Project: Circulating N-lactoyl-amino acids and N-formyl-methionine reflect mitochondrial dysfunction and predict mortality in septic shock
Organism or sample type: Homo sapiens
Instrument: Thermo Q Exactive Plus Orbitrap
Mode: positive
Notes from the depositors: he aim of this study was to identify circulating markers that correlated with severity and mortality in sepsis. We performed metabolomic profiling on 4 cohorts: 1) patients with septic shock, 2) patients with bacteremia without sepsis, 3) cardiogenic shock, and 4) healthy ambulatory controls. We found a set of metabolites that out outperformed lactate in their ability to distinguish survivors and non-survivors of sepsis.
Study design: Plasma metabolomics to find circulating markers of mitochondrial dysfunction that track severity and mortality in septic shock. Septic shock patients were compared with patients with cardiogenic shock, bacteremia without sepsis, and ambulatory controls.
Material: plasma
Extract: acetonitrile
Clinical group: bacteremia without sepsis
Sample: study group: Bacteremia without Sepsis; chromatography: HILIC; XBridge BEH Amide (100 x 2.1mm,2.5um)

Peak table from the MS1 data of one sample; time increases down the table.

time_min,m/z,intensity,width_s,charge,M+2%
3.62,392.051,6.0e4,13,-,-
3.62,364.552,5.5e4,7,-,-
3.62,625.323,5.5e4,11,-,-
3.62,552.559,5.3e4,8,-,-
3.62,312.547,5.3e4,16,-,-
3.62,365.550,5.3e4,10,-,-
3.64,336.053,1.5e6,22,-,-
3.64,448.051,1.1e6,18,-,-
3.64,391.053,9.3e5,22,-,-
3.64,179.041,8.3e5,20,-,-
3.64,454.293,7.5e5,6,1,-
3.64,653.354,6.1e5,6,1,-
3.64,226.107,5.6e5,6,-,-
3.64,449.337,5.4e5,6,1,-
3.64,395.047,4.9e5,20,-,-
3.64,707.076,4.8e5,24,1,-
3.64,450.048,4.8e5,19,-,-
3.64,554.056,4.3e5,16,1,41
3.64,552.060,4.1e5,20,-,-
3.64,481.218,3.9e5,7,1,-
3.64,478.197,3.8e5,7,1,-
3.64,464.192,3.8e5,8,1,-
3.64,553.058,3.4e5,20,-,-
3.64,225.123,2.9e5,5,-,-
3.64,551.061,2.9e5,17,-,-
3.64,79.228,2.3e5,18,-,-
3.64,660.064,2.1e5,19,-,-
3.64,79.006,1.8e5,8,-,-
3.64,111.044,1.8e5,14,-,-
3.64,662.061,1.7e5,8,-,-
3.64,259.104,1.7e5,7,-,-
3.64,609.055,1.4e5,11,-,-
3.64,630.420,1.3e5,8,-,-
3.64,447.051,1.3e5,13,-,-
3.64,223.054,1.2e5,18,-,-
3.64,452.045,1.2e5,17,-,-
3.64,875.071,1.1e5,11,1,-
3.64,244.131,1.0e5,5,-,-
3.64,656.069,1.0e5,13,-,-
3.64,311.548,8.3e4,12,-,-
3.64,271.227,8.1e4,14,-,-
3.64,142.061,7.9e4,31,-,-
3.64,283.007,7.3e4,6,-,-
3.64,97.065,7.3e4,25,-,-
3.64,209.092,7.2e4,11,-,-
3.64,713.566,5.5e4,13,-,-
3.64,553.557,5.4e4,13,-,-
3.64,164.092,4.8e4,18,-,-
3.66,177.044,9.3e5,19,-,-
3.66,393.050,9.2e5,20,-,-
3.66,285.047,8.1e5,19,-,-
3.66,332.243,7.2e5,9,1,-
3.66,219.113,6.3e5,6,-,-
3.66,283.050,4.9e5,18,-,-
3.66,287.044,4.7e5,17,-,-
3.66,503.050,3.3e5,14,-,-
3.66,220.097,3.3e5,6,-,-
3.66,495.062,2.9e5,12,-,-
3.66,181.038,2.8e5,19,-,-
3.66,232.044,1.6e5,19,-,-
3.66,131.047,1.2e5,5,-,-
3.66,872.076,1.2e5,16,1,90
3.66,603.065,1.0e5,20,-,-
3.66,544.312,1.0e5,12,-,-
3.66,262.777,8.9e4,7,-,-
3.66,148.043,8.8e4,5,-,-
3.66,383.331,8.7e4,9,-,-
3.66,353.171,7.7e4,19,-,-
3.66,309.144,7.5e4,18,-,-
3.66,95.024,7.2e4,13,-,-
3.66,154.050,6.9e4,15,-,-
3.66,611.053,5.5e4,17,-,-
3.66,153.066,5.3e4,30,-,-
3.66,321.144,5.1e4,13,-,-
3.68,595.349,1.1e6,7,1,-
3.68,171.076,9.9e5,6,-,-
3.68,499.056,9.5e5,14,-,-
3.68,319.165,8.8e5,8,1,-
3.68,497.059,7.6e5,14,-,-
3.68,501.053,7.1e5,14,-,-
3.68,101.071,6.6e5,6,-,-
3.68,304.129,5.4e5,5,-,-
3.68,389.056,4.0e5,22,-,-
3.68,85.048,3.7e5,5,-,-
3.68,721.055,3.2e5,23,-,-
3.68,364.161,2.9e5,7,-,-
3.68,412.306,2.9e5,6,1,-
3.68,550.062,2.5e5,18,-,-
3.68,605.061,2.3e5,13,1,80
3.68,301.139,1.9e5,11,-,-
3.68,378.177,1.8e5,13,-,-
3.68,397.044,1.5e5,19,-,-
3.68,98.060,1.4e5,12,-,-
3.68,289.041,1.4e5,22,-,-
3.68,505.047,1.4e5,13,-,-
3.68,230.046,1.1e5,20,-,-
3.68,445.054,1.1e5,18,-,-
3.68,341.247,8.2e4,5,-,-
3.68,723.052,7.2e4,17,-,-
3.68,118.050,7.1e4,13,-,-
3.68,131.082,6.7e4,19,-,-
3.68,120.081,6.0e4,9,-,-
3.68,93.065,5.6e4,12,-,-
3.70,144.066,6.9e5,15,1,-
3.70,651.339,4.9e5,7,1,-
3.70,593.333,4.6e5,17,-,-
3.70,127.050,4.3e5,11,-,-
3.70,114.055,3.9e5,14,-,-
3.70,208.043,2.6e5,5,-,-
3.70,271.075,2.4e5,4,-,-
3.70,159.077,2.4e5,9,-,-
3.70,76.039,2.2e5,12,-,-
3.70,128.045,2.1e5,11,-,-
3.70,214.108,2.1e5,8,-,-
3.70,88.087,1.9e5,5,-,-
3.70,126.022,1.8e5,7,-,-
3.70,196.097,1.5e5,15,-,-
3.70,194.066,1.5e5,5,-,-
3.70,158.081,1.3e5,14,-,-
3.70,184.097,1.3e5,15,-,-
3.70,145.032,1.2e5,17,-,-
3.70,72.081,1.1e5,13,-,-
3.70,90.055,8.8e4,15,-,-
3.70,198.043,8.7e4,9,-,-
3.70,207.113,8.6e4,12,-,-
3.70,167.107,8.4e4,12,-,-
3.70,168.033,8.3e4,9,-,-
3.70,344.243,8.1e4,8,-,-
3.70,95.086,7.6e4,28,-,-
3.70,145.061,5.2e4,7,-,-
3.72,170.118,1.4e6,5,1,-
3.72,74.096,1.1e6,34,1,-
3.72,500.285,6.5e5,6,1,-
3.72,188.128,5.2e5,5,-,-
3.72,114.091,5.1e5,39,-,-
3.72,204.087,4.6e5,5,-,-
3.72,153.041,4.2e5,6,-,-
3.72,456.332,3.8e5,5,-,-
3.72,160.097,3.6e5,5,-,-
3.72,157.061,3.5e5,5,-,-
3.72,190.107,3.1e5,6,-,-
3.72,170.970,2.8e5,8,-,-
3.72,172.097,2.7e5,6,-,-
3.72,186.076,2.6e5,8,-,-
3.72,86.060,1.9e5,7,-,-
3.72,97.076,1.9e5,9,-,-
3.72,124.039,1.6e5,15,-,-
3.72,138.055,1.5e5,15,-,-
3.72,152.071,1.4e5,41,-,-
3.72,181.072,1.4e5,11,-,-
3.72,236.095,1.4e5,5,-,-
3.72,146.081,1.3e5,6,-,-
3.72,222.097,1.2e5,4,-,-
3.72,141.066,1.2e5,8,-,-
3.72,153.091,1.1e5,5,-,-
3.72,339.191,1.0e5,18,-,-
3.72,166.032,9.7e4,5,-,-
3.72,107.086,9.1e4,17,-,-
3.72,130.086,8.2e4,39,-,-
3.72,294.135,7.9e4,5,-,-
3.72,154.086,7.8e4,12,-,-
3.72,317.150,6.9e4,10,-,-
3.72,167.082,6.9e4,9,-,-
3.72,135.080,6.8e4,22,-,-
3.72,101.048,6.6e4,6,-,-
3.72,81.070,6.1e4,19,-,-
3.72,113.071,6.0e4,34,-,-
3.72,139.076,5.1e4,5,-,-
3.72,105.070,5.1e4,19,-,-
3.74,258.170,7.9e5,20,-,-
3.74,206.085,6.8e5,5,-,-
3.74,125.071,4.9e5,13,-,-
3.74,307.165,4.9e5,7,1,-
3.74,303.134,4.9e5,9,1,-
3.74,182.048,4.7e5,5,-,-
3.74,330.227,4.1e5,7,1,-
3.74,123.055,4.0e5,12,-,-
3.74,310.176,3.6e5,16,-,-
3.74,445.596,3.2e5,7,2,-
3.74,337.176,3.2e5,11,1,-
3.74,188.074,3.0e5,5,-,-
3.74,301.118,2.5e5,12,-,-
3.74,85.028,2.3e5,8,-,-
3.74,187.071,2.2e5,10,-,-
3.74,255.098,2.2e5,4,-,-
3.74,99.055,2.1e5,47,-,-
3.74,113.060,1.6e5,7,-,-
3.74,649.323,1.5e5,12,1,-
3.74,190.144,1.4e5,12,-,-
3.74,204.123,9.4e4,11,-,-
3.74,126.055,7.3e4,19,-,-
3.74,211.108,5.6e4,5,-,-
3.76,271.092,1.3e6,10,1,-
3.76,175.071,1.1e6,10,1,-
3.76,323.171,9.9e5,14,1,-
3.76,394.172,4.1e5,6,-,-
3.76,102.066,2.3e5,10,-,-
3.76,131.058,1.7e5,8,-,-
3.76,229.155,1.2e5,6,-,-
3.76,238.108,1.2e5,7,-,-
